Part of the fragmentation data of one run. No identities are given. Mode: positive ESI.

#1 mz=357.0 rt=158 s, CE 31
-----
(340.1,999)
-----

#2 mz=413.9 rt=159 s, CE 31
-----
(156.2,120)
(221.3,66)
(222.1,49)
(278.1,33)
(328.3,167)
(330.7,42)
(336.7,33)
(337.3,75)
(340.0,159)
(353.0,65)
(355.1,999)
(356.2,78)
(357.1,57)
(359.3,44)
(367.2,288)
(368.2,99)
(369.3,233)
(377.4,30)
(378.2,43)
(383.9,125)
(385.0,95)
(386.3,44)
(395.4,177)
(396.2,266)
(397.1,391)
(404.1,33)
(408.6,32)
(414.1,43)
-----

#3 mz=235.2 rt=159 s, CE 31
-----
(86.1,999)
(87.2,38)
-----

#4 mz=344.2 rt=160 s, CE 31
-----
(327.1,999)
-----

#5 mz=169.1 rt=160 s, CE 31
-----
(150.1,247)
(151.1,999)
(152.1,29)
-----

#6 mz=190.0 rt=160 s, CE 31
-----
(144.1,80)
(172.0,999)
(173.1,91)
(190.1,247)
-----

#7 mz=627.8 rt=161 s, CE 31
-----
(283.1,52)
(384.2,155)
(385.2,100)
(402.2,133)
(403.3,65)
(412.3,60)
(413.2,60)
(430.1,381)
(431.2,72)
(447.2,81)
(480.8,52)
(511.6,124)
(540.2,96)
(541.1,97)
(552.7,115)
(557.6,61)
(558.2,270)
(559.2,89)
(566.9,124)
(569.2,217)
(582.2,84)
(586.7,52)
(595.6,111)
(607.7,59)
(612.8,51)
(614.6,493)
(618.2,211)
(618.9,999)
-----

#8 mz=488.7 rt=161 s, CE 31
-----
(156.1,43)
(165.2,131)
(227.1,24)
(242.0,117)
(259.1,417)
(260.1,80)
(262.1,33)
(276.1,999)
(277.2,159)
(315.2,28)
(350.2,30)
(419.7,39)
(423.2,37)
(439.1,32)
(441.2,119)
(443.0,23)
(447.1,42)
(447.8,23)
(449.4,38)
(451.4,28)
(454.7,27)
(470.4,35)
(471.3,34)
(475.3,58)
(477.8,42)
(478.7,42)
(479.7,346)
(480.8,32)
-----

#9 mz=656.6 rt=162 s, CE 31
-----
(217.1,25)
(245.2,62)
(319.1,24)
(416.2,55)
(528.2,21)
(535.2,21)
(546.2,47)
(563.3,63)
(569.4,36)
(591.0,55)
(595.5,290)
(596.2,61)
(618.6,28)
(623.4,139)
(627.6,44)
(628.2,30)
(630.2,45)
(631.0,23)
(632.7,35)
(636.8,69)
(637.5,23)
(638.5,29)
(639.5,26)
(643.1,115)
(644.4,461)
(645.0,999)
(646.9,45)
(647.6,86)
-----

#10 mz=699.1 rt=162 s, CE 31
-----
(245.1,32)
(286.3,30)
(415.3,32)
(529.3,52)
(568.6,33)
(569.3,162)
(595.7,35)
(623.6,30)
(638.5,46)
(644.2,90)
(644.9,999)
(645.9,43)
(648.1,32)
(652.2,188)
(656.5,411)
(663.8,59)
(664.6,69)
(669.7,72)
(670.4,34)
(673.7,38)
(674.5,131)
(676.6,39)
(681.5,506)
(682.4,118)
(685.5,33)
(687.4,180)
(689.7,50)
(690.4,35)
-----

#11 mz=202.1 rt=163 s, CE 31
-----
(154.1,47)
(155.1,269)
(156.1,999)
(157.1,55)
(184.0,34)
(185.0,97)
-----

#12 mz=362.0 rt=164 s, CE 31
-----
(344.1,999)
-----

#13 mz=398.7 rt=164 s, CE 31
-----
(154.0,98)
(200.0,999)
(352.3,31)
(380.1,24)
-----

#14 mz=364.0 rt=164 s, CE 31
-----
(345.2,559)
(346.1,999)
-----

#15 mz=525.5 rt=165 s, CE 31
-----
(156.2,32)
(217.1,128)
(244.3,22)
(245.1,201)
(246.1,23)
(319.2,30)
(337.7,47)
(341.1,27)
(346.2,28)
(359.2,28)
(412.4,22)
(416.2,54)
(427.2,51)
(427.9,29)
(473.1,25)
(476.6,100)
(479.3,24)
(483.9,999)
(499.2,29)
(500.3,33)
(501.2,22)
(502.3,32)
(504.5,33)
(507.4,30)
(511.6,754)
(514.8,286)
(515.6,200)
(518.1,23)
-----

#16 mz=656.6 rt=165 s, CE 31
-----
(245.2,32)
(416.3,24)
(546.2,36)
(563.2,55)
(569.2,39)
(591.1,38)
(595.5,209)
(619.0,23)
(623.2,89)
(623.8,32)
(630.2,38)
(632.5,23)
(637.2,22)
(639.2,24)
(643.2,70)
(644.1,47)
(644.9,999)
(646.9,26)
(647.7,87)
-----

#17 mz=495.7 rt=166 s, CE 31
-----
(156.2,38)
(165.2,147)
(214.2,25)
(242.1,94)
(248.2,22)
(259.1,311)
(260.1,60)
(276.1,999)
(277.1,133)
(304.8,30)
(350.2,27)
(427.0,33)
(437.7,28)
(440.9,45)
(449.3,69)
(450.4,58)
(461.2,34)
(477.8,25)
(482.4,84)
(486.8,455)
(487.8,25)
-----

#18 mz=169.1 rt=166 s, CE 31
-----
(141.1,25)
(150.2,370)
(151.1,999)
(152.1,121)
-----

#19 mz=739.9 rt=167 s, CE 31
-----
(235.2,174)
(263.1,192)
(334.2,64)
(569.1,123)
(569.7,55)
(578.2,84)
(623.6,59)
(644.8,999)
(664.4,136)
(665.3,107)
(669.8,335)
(674.2,882)
(675.0,252)
(681.7,406)
(682.5,78)
(684.4,52)
(687.3,199)
(688.0,57)
(697.2,52)
(699.1,97)
(701.4,69)
(703.5,51)
(705.4,58)
(720.6,83)
(721.6,52)
(724.1,72)
(725.1,54)
(730.4,67)
-----

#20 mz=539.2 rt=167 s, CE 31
-----
(377.2,999)
-----

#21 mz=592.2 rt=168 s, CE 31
-----
(235.2,290)
(236.2,52)
(263.1,242)
(334.3,65)
(370.1,63)
(382.2,86)
(399.9,53)
(426.0,109)
(427.0,55)
(429.9,121)
(431.1,83)
(434.9,87)
(448.6,138)
(449.3,77)
(457.3,56)
(471.9,108)
(483.9,999)
(504.0,132)
(511.5,463)
(512.5,76)
(513.1,56)
(515.6,78)
(516.4,50)
(543.9,50)
(552.5,74)
(567.0,84)
(569.3,125)
(578.3,79)
-----

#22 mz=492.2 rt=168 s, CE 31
-----
(156.1,42)
(165.1,168)
(242.1,112)
(259.1,335)
(260.1,60)
(276.1,999)
(277.2,150)
(350.3,21)
(430.5,36)
(440.7,52)
(441.4,23)
(445.7,33)
(449.0,61)
(450.6,45)
(451.3,30)
(457.9,31)
(468.6,27)
(474.5,51)
(475.4,24)
(476.8,24)
(478.6,30)
(479.5,37)
(482.7,67)
(483.5,315)
-----

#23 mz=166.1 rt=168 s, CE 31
-----
(105.2,35)
(109.1,25)
(119.2,94)
(120.1,899)
(121.1,58)
(122.0,27)
(123.1,191)
(124.1,38)
(132.1,70)
(133.0,734)
(134.0,91)
(135.1,122)
(136.0,40)
(137.1,145)
(138.1,611)
(147.1,129)
(148.3,227)
(149.0,999)
(150.9,43)
-----

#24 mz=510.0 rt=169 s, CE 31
-----
(177.2,325)
(178.2,34)
(205.1,319)
(206.0,42)
(333.1,245)
(334.2,48)
(350.3,23)
(449.4,86)
(450.3,44)
(454.4,999)
(455.2,116)
(456.4,20)
(458.8,926)
(493.3,54)
(496.8,64)
(498.4,79)
(501.1,169)
-----

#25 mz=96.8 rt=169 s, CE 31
-----
(55.1,476)
(67.1,101)
(68.1,26)
(69.2,931)
(79.1,999)
(97.1,81)
-----

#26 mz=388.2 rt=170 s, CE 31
-----
(371.2,999)
-----

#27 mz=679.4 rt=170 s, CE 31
-----
(205.0,56)
(315.1,31)
(333.2,77)
(334.3,29)
(437.3,45)
(522.7,27)
(548.3,31)
(550.1,188)
(550.9,37)
(562.8,86)
(568.7,585)
(581.8,31)
(582.5,34)
(599.6,426)
(605.3,999)
(606.0,903)
(607.1,64)
(611.3,267)
(633.8,186)
(648.5,33)
(650.9,45)
(656.3,30)
(660.2,81)
(663.8,55)
(664.5,63)
(666.2,52)
(667.5,263)
(668.3,81)
-----

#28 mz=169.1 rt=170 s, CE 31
-----
(141.2,23)
(150.2,412)
(151.1,999)
-----

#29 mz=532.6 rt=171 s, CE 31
-----
(492.1,75)
(511.6,999)
(514.7,69)
(519.1,583)
(523.5,527)
-----

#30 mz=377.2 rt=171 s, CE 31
-----
(243.1,999)
(244.2,119)
(359.2,137)
(360.2,27)
-----

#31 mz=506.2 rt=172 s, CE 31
-----
(177.1,250)
(178.2,31)
(205.1,267)
(206.1,48)
(333.2,129)
(350.4,27)
(446.4,26)
(449.4,34)
(450.9,999)
(455.3,721)
(488.2,79)
(492.1,20)
(494.6,33)
(495.6,23)
(497.6,84)
-----

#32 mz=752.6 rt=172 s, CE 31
-----
(377.4,229)
(616.1,196)
(620.8,211)
(638.2,202)
(654.5,172)
(662.1,192)
(667.0,159)
(677.3,171)
(679.3,999)
(680.4,188)
(696.0,150)
(697.0,188)
(698.6,180)
(709.0,250)
(711.1,286)
(715.0,166)
(716.8,176)
(722.1,198)
(723.2,224)
(733.5,796)
(734.4,263)
(735.2,157)
(737.3,221)
(739.2,532)
(739.8,330)
(741.7,262)
(742.4,238)
(743.5,307)
-----

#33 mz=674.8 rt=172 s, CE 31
-----
(205.0,77)
(333.1,84)
(430.5,54)
(495.4,21)
(534.1,33)
(543.0,135)
(555.1,29)
(558.2,47)
(564.0,269)
(564.9,24)
(594.8,172)
(595.6,35)
(599.6,46)
(600.4,213)
(601.1,999)
(605.3,48)
(606.4,80)
(607.0,78)
(622.7,21)
(623.6,21)
(629.0,140)
(631.7,37)
(637.9,22)
(655.5,25)
(656.8,26)
(659.2,63)
(662.9,197)
(663.6,76)
-----

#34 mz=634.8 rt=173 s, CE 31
-----
(214.1,95)
(377.1,379)
(431.2,129)
(448.1,109)
(459.2,129)
(476.1,245)
(477.1,74)
(483.9,999)
(511.6,476)
(532.5,112)
(547.0,258)
(548.1,78)
(552.5,92)
(555.0,117)
(563.3,77)
(566.9,224)
(569.2,114)
(576.3,84)
(592.0,120)
(593.3,94)
(595.4,230)
(605.5,94)
(610.1,104)
(610.8,104)
(618.9,102)
(620.0,85)
(623.2,256)
(624.2,147)
-----

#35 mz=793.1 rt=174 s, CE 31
-----
(377.3,319)
(378.2,89)
(431.2,135)
(448.2,184)
(476.2,151)
(519.2,59)
(547.3,108)
(569.3,81)
(644.8,999)
(662.2,72)
(663.7,69)
(664.6,55)
(681.5,315)
(682.5,198)
(687.4,213)
(735.2,56)
(736.4,269)
(739.8,724)
(740.6,119)
(745.0,61)
(755.3,605)
(756.1,249)
(768.4,79)
(773.2,56)
(774.3,98)
(778.5,78)
(780.0,191)
(782.0,76)
-----

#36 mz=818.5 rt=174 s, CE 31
-----
(315.3,89)
(377.3,101)
(460.2,122)
(478.3,223)
(559.2,296)
(560.2,124)
(569.5,98)
(577.2,205)
(613.3,76)
(630.2,175)
(644.8,842)
(648.2,107)
(664.0,94)
(681.3,81)
(682.0,189)
(687.2,250)
(736.3,191)
(755.0,100)
(755.8,730)
(763.7,308)
(764.6,90)
(768.0,693)
(768.7,999)
(789.0,72)
(793.6,988)
(795.5,91)
(805.0,123)
(807.0,71)
-----

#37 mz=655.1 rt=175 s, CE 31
-----
(201.1,42)
(278.1,25)
(377.2,44)
(478.2,78)
(484.0,227)
(511.9,59)
(515.7,38)
(552.6,71)
(559.2,98)
(560.3,37)
(566.9,57)
(577.3,78)
(578.3,61)
(587.0,26)
(595.5,90)
(606.1,40)
(611.4,42)
(612.3,30)
(614.5,69)
(615.1,95)
(623.3,37)
(627.8,64)
(630.4,89)
(631.4,40)
(634.5,31)
(644.4,525)
(645.0,999)
(646.5,26)
-----

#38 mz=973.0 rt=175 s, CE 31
-----
(892.7,164)
(900.1,338)
(906.8,196)
(917.4,167)
(919.5,194)
(923.0,156)
(924.1,212)
(925.3,231)
(928.9,497)
(929.8,326)
(932.5,999)
(938.4,145)
(939.7,290)
(940.6,211)
(943.0,599)
(943.8,357)
(944.7,249)
(945.9,321)
(946.5,940)
(947.2,555)
(950.4,361)
(953.5,158)
(956.7,206)
(959.2,272)
(960.2,176)
(961.0,269)
(962.0,269)
(962.7,259)
-----

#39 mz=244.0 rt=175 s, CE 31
-----
(198.0,999)
(226.9,71)
-----

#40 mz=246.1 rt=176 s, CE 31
-----
(199.2,98)
(200.0,999)
(201.1,39)
(228.9,69)
-----

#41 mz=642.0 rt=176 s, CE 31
-----
(245.3,87)
(286.1,73)
(319.2,66)
(397.2,65)
(415.2,90)
(487.3,58)
(493.1,198)
(512.2,122)
(529.2,133)
(549.8,76)
(562.6,178)
(568.6,999)
(569.2,461)
(570.0,108)
(590.8,105)
(595.0,537)
(599.4,608)
(605.2,569)
(606.0,457)
(607.2,111)
(608.0,130)
(611.2,248)
(611.8,89)
(612.7,117)
(613.5,72)
(617.1,313)
(628.7,130)
(632.9,267)
-----

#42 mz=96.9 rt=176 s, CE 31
-----
(55.1,368)
(69.1,641)
(79.1,999)
(97.0,76)
-----

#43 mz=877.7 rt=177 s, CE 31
-----
(518.1,591)
(567.6,140)
(600.0,190)
(650.1,235)
(665.5,492)
(666.5,172)
(693.4,828)
(694.2,235)
(699.0,273)
(717.0,584)
(720.4,143)
(726.2,999)
(727.1,343)
(783.3,230)
(785.5,140)
(791.7,865)
(792.4,302)
(806.2,164)
(824.9,530)
(826.0,139)
(830.6,358)
(831.3,369)
(832.7,479)
(840.8,436)
(852.4,373)
(853.3,259)
(858.8,223)
(863.1,358)
-----

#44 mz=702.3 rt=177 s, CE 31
-----
(396.1,33)
(414.2,34)
(445.1,41)
(513.4,37)
(517.9,83)
(518.6,34)
(567.5,59)
(592.5,44)
(600.1,59)
(601.3,35)
(605.4,26)
(631.4,49)
(644.3,40)
(649.5,115)
(656.7,27)
(658.2,33)
(661.0,30)
(664.0,52)
(665.1,999)
(666.0,450)
(666.7,204)
(678.6,38)
(681.7,27)
(682.3,122)
(682.9,83)
(684.2,184)
(687.6,70)
(693.2,81)
-----

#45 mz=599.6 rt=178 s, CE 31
-----
(217.1,88)
(245.0,192)
(319.4,29)
(341.1,29)
(359.0,41)
(416.0,85)
(417.2,39)
(493.2,37)
(500.1,27)
(527.6,38)
(534.2,37)
(538.3,287)
(539.0,92)
(545.4,55)
(546.4,31)
(557.9,43)
(562.5,101)
(563.3,103)
(564.2,39)
(566.2,48)
(568.6,999)
(569.5,97)
(570.5,52)
(578.7,30)
(580.2,64)
(586.0,603)
(590.5,447)
(591.4,50)
-----

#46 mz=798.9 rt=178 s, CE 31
-----
(416.2,120)
(518.3,108)
(535.3,112)
(546.2,129)
(549.8,133)
(563.2,185)
(605.5,154)
(606.4,107)
(673.3,140)
(674.3,262)
(675.4,119)
(691.3,300)
(711.4,255)
(717.4,726)
(739.1,200)
(748.5,105)
(752.7,173)
(753.4,363)
(754.5,330)
(760.2,232)
(760.9,281)
(763.9,111)
(772.2,107)
(780.9,164)
(783.4,198)
(784.4,119)
(787.2,999)
(788.0,159)
-----

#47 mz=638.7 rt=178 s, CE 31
-----
(245.2,58)
(286.3,57)
(387.1,41)
(415.4,57)
(416.2,41)
(430.3,51)
(488.5,126)
(529.1,103)
(543.2,41)
(557.9,81)
(563.1,41)
(564.0,999)
(564.6,125)
(569.1,169)
(586.4,42)
(587.2,118)
(591.3,199)
(594.9,93)
(595.9,182)
(600.6,469)
(601.3,293)
(604.3,106)
(606.7,243)
(609.3,122)
(613.8,108)
(625.1,107)
(627.3,65)
(629.4,235)
-----

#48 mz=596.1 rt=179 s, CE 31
-----
(181.2,26)
(217.1,61)
(245.1,113)
(319.2,24)
(359.2,26)
(416.2,47)
(488.3,38)
(489.1,22)
(528.2,22)
(530.3,43)
(531.1,30)
(534.8,238)
(535.8,27)
(545.3,30)
(546.2,23)
(557.7,44)
(558.5,29)
(562.9,97)
(564.0,999)
(567.2,25)
(568.2,22)
(576.5,32)
(582.7,302)
(586.9,392)
-----

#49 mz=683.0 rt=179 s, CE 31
-----
(235.2,579)
(236.2,135)
(263.0,453)
(264.0,67)
(448.7,92)
(449.6,129)
(450.5,63)
(550.0,87)
(562.5,176)
(568.7,999)
(570.8,70)
(578.2,205)
(605.5,495)
(606.4,125)
(608.2,107)
(611.3,176)
(612.7,278)
(616.9,463)
(617.5,199)
(634.2,72)
(641.5,79)
(647.2,75)
(648.4,102)
(660.3,236)
(666.9,59)
(669.3,101)
(673.0,148)
(673.8,126)
-----

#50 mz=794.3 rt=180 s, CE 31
-----
(416.3,91)
(518.2,71)
(527.1,74)
(543.1,127)
(545.3,73)
(546.2,116)
(563.2,138)
(599.4,109)
(600.6,79)
(668.4,99)
(673.5,122)
(674.3,203)
(675.2,79)
(691.3,225)
(706.9,264)
(712.8,573)
(713.7,100)
(732.2,192)
(748.1,109)
(748.7,234)
(749.8,236)
(753.2,102)
(755.7,239)
(768.1,108)
(776.5,156)
(778.8,84)
(781.7,114)
(782.5,999)
-----

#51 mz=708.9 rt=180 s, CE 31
-----
(220.2,143)
(237.2,711)
(269.3,137)
(336.3,553)
(337.3,92)
(465.3,156)
(477.3,137)
(495.3,999)
(496.3,273)
(578.3,346)
(579.4,93)
(594.3,217)
(595.4,95)
(600.5,102)
(628.7,100)
(650.3,131)
(655.8,133)
(659.2,439)
(665.0,606)
(669.6,87)
(670.8,183)
(671.6,94)
(675.6,447)
(676.2,231)
(679.3,208)
(692.8,148)
(696.6,89)
(697.3,239)
-----

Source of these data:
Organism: Rattus norvegicus
MS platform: Thermo Q Exactive Orbitrap
Study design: Study of cerebral metabolite pools in rat brain after acute cocaine injection and after withdrawal following repeated cocaine, compared with controls.
Method: positive mode, reversed phase C18-PFP
Material: brain tissue
Run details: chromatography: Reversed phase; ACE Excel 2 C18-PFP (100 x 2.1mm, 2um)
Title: Cocaine administration and withdrawal
